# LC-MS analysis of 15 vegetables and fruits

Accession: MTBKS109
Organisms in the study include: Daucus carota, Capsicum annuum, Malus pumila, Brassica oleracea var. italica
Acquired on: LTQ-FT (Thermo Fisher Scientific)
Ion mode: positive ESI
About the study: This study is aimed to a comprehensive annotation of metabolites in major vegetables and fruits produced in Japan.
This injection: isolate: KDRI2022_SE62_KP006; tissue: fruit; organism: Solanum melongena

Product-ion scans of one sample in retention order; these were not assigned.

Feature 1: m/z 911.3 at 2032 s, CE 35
#m/z|Rel. Int.
267.0|34
295.0|999
296.1|199
313.0|64
341.1|34
486.8|149
488.2|45
514.8|421
515.8|121
689.1|51
706.6|31
894.5|43

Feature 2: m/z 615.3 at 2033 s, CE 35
#m/z|Rel. Int.
188.0|417
205.0|999
596.5|51
597.2|183

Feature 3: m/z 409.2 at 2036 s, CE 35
#m/z|Rel. Int.
188.0|334
205.0|999

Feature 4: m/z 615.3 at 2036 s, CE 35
#m/z|Rel. Int.
188.0|499
205.0|999
596.6|45
597.2|193

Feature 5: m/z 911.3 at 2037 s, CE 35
#m/z|Rel. Int.
267.1|37
295.0|999
296.0|219
313.0|70
486.8|112
487.9|35
514.1|31
514.9|404
516.0|122
706.9|45

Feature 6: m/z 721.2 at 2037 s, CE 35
#m/z|Rel. Int.
205.1|999
289.1|43
307.1|37
325.0|85
354.9|79
397.1|37
445.2|63
463.1|154
481.0|304
485.3|32
498.9|840
515.7|40
516.5|132
517.2|223
645.9|70
703.3|79
711.4|61

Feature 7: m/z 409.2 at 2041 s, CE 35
#m/z|Rel. Int.
146.0|31
188.0|347
205.0|999

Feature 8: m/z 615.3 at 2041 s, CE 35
#m/z|Rel. Int.
188.0|486
205.0|999
596.6|46
597.3|166

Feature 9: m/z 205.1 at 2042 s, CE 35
#m/z|Rel. Int.
188.9|999

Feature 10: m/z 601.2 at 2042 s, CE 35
#m/z|Rel. Int.
339.1|80
392.1|207
409.1|999

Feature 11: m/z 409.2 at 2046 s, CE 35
#m/z|Rel. Int.
146.0|31
188.0|320
205.0|999

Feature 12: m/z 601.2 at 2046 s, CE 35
#m/z|Rel. Int.
339.1|78
392.1|226
409.2|999

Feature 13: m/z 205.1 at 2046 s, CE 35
#m/z|Rel. Int.
188.1|45
189.0|999

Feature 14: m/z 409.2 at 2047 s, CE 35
#m/z|Rel. Int.
146.8|49
188.0|195
189.0|268
205.0|829
206.0|999
348.0|30
371.6|33
373.1|31
382.2|53
386.6|39
392.3|100
393.3|167
395.4|41
400.7|44
401.5|78

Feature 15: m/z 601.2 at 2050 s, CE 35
#m/z|Rel. Int.
339.1|70
392.2|218
409.1|999

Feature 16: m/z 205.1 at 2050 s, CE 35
#m/z|Rel. Int.
188.1|51
189.0|999

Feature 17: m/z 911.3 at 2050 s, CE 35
#m/z|Rel. Int.
277.1|68
295.0|478
296.1|70
299.2|96
313.2|67
323.1|685
324.1|86
341.1|188
377.1|231
377.9|34
469.1|138
473.1|32
497.0|64
514.4|73
515.0|999
516.0|274
689.1|174
690.1|95
706.5|47
707.2|100
893.2|35
894.4|31
895.6|49

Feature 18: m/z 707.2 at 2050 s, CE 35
#m/z|Rel. Int.
203.0|76
294.0|59
295.1|206
299.1|85
313.1|49
317.2|86
323.1|347
340.8|236
351.2|61
363.2|128
377.1|58
391.3|74
396.1|44
431.0|71
458.4|121
459.4|52
464.3|424
469.0|125
473.0|47
476.3|142
486.1|146
487.0|58
487.9|49
488.6|41
504.2|430
514.2|365
515.1|694
532.2|70
533.3|121
543.3|60
561.2|117
579.4|103
672.4|68
688.3|457
689.2|999
698.5|43

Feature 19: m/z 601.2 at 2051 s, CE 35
#m/z|Rel. Int.
339.1|79
340.1|48
392.2|194
393.2|206
409.2|999
410.2|885

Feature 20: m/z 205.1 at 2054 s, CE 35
#m/z|Rel. Int.
188.0|999

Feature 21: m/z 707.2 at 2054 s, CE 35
#m/z|Rel. Int.
203.0|90
295.1|248
299.1|82
313.0|49
323.1|357
338.9|37
341.1|274
363.3|39
377.1|66
391.1|40
464.3|77
469.2|140
473.2|74
476.3|31
486.2|74
487.2|36
497.2|65
504.3|63
514.3|353
515.1|999
532.2|52
542.9|30
671.3|50
688.2|252
689.2|782

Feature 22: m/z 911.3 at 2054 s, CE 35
#m/z|Rel. Int.
277.0|37
295.2|353
299.1|66
313.0|69
323.1|647
341.1|259
377.1|197
469.1|138
473.2|54
497.1|75
515.0|999
689.1|306
706.8|134

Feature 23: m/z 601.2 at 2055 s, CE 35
#m/z|Rel. Int.
295.1|39
323.1|999
393.2|32
409.2|63
410.2|155
411.2|311
497.1|98
557.3|134
585.2|509
586.3|258

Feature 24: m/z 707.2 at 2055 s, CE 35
#m/z|Rel. Int.
295.1|131
312.1|150
317.3|223
323.0|271
363.0|124
391.2|107
396.1|231
431.3|272
458.0|290
459.1|245
464.3|948
472.2|93
476.4|441
477.4|112
485.9|141
486.7|103
497.0|91
503.1|108
504.1|609
505.1|129
514.1|129
515.2|999
516.1|360
527.1|109
543.4|203
561.3|122
562.2|348
579.5|243
602.6|98
641.8|121
649.3|201
663.3|131
669.0|142
689.0|136
689.7|719
690.4|494

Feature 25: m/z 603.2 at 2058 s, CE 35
#m/z|Rel. Int.
295.1|55
323.0|999
410.3|66
411.2|227
497.0|49
557.2|147
585.2|531
586.2|262

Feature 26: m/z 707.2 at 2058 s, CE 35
#m/z|Rel. Int.
202.9|69
295.0|353
299.1|125
313.0|70
322.5|63
323.1|427
341.1|353
377.2|123
468.5|50
469.2|149
473.1|148
486.0|49
497.2|68
514.4|208
515.1|944
688.1|73
689.1|999

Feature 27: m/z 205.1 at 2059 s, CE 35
#m/z|Rel. Int.
187.9|999

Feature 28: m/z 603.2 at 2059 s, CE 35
#m/z|Rel. Int.
295.1|42
323.0|999
324.1|618
411.2|229
412.2|154
497.0|37
498.2|48
557.3|111
558.3|129
585.2|350
586.2|692
587.2|247

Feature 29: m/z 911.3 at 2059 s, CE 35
#m/z|Rel. Int.
295.1|455
299.0|113
313.1|46
323.0|736
341.1|343
377.1|185
469.1|148
497.2|142
514.6|163
515.2|999
689.1|326
706.9|127
878.9|34
892.2|74
893.5|38
894.6|60

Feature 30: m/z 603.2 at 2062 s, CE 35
#m/z|Rel. Int.
277.1|30
295.0|44
323.1|999
411.2|180
497.1|48
557.3|145
585.2|515
586.3|239

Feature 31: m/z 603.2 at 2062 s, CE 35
#m/z|Rel. Int.
295.1|36
296.1|33
323.1|999
324.1|892
411.1|173
412.3|224
498.1|70
557.2|72
558.3|197
585.2|233
586.2|887
587.2|395

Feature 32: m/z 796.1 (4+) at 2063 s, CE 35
#m/z|Rel. Int.
344.2|181
734.8|31
755.1|50
779.0|36
856.7|96
907.5|52
913.9|47
922.1|39
935.2|52
941.0|999
946.9|963
947.6|49
957.9|42
1006.4|317
1012.3|281
1086.3|48
1150.6|34
1186.3|85
1284.2|82

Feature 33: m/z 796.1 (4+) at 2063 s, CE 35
#m/z|Rel. Int.
344.2|148
754.9|33
856.6|71
880.3|33
908.1|69
913.9|65
935.1|55
941.0|999
942.1|40
947.0|940
947.9|33
1006.4|413
1012.4|287
1186.3|103
1284.3|59

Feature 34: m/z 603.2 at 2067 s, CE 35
#m/z|Rel. Int.
295.1|36
296.0|43
323.1|973
324.1|999
411.2|179
412.2|202
498.1|58
557.3|78
558.4|221
569.3|35
585.2|231
586.2|937
587.2|397

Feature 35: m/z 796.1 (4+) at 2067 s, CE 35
#m/z|Rel. Int.
344.2|113
856.7|79
907.9|70
913.9|38
934.9|69
940.9|999
941.8|31
946.9|913
1006.3|311
1012.3|334
1186.3|74
1284.3|71

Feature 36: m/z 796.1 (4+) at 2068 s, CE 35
#m/z|Rel. Int.
344.1|127
779.2|31
856.7|81
907.9|67
935.0|52
941.1|936
942.2|33
947.0|999
948.7|42
1006.5|271
1012.3|329
1013.1|33
1186.3|69
1284.2|40

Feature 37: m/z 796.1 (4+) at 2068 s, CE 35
#m/z|Rel. Int.
344.2|186
730.0|46
755.0|67
856.5|111
907.7|73
913.9|114
934.8|54
940.8|890
941.6|33
946.8|999
973.0|31
1000.2|41
1006.1|316
1012.2|397
1150.6|37
1186.1|103
1284.0|79

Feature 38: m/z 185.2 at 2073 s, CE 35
#m/z|Rel. Int.
168.0|999

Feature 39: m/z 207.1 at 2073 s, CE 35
#m/z|Rel. Int.
190.0|999

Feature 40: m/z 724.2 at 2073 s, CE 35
#m/z|Rel. Int.
295.1|36
514.9|313
689.2|91
706.1|175
706.8|999
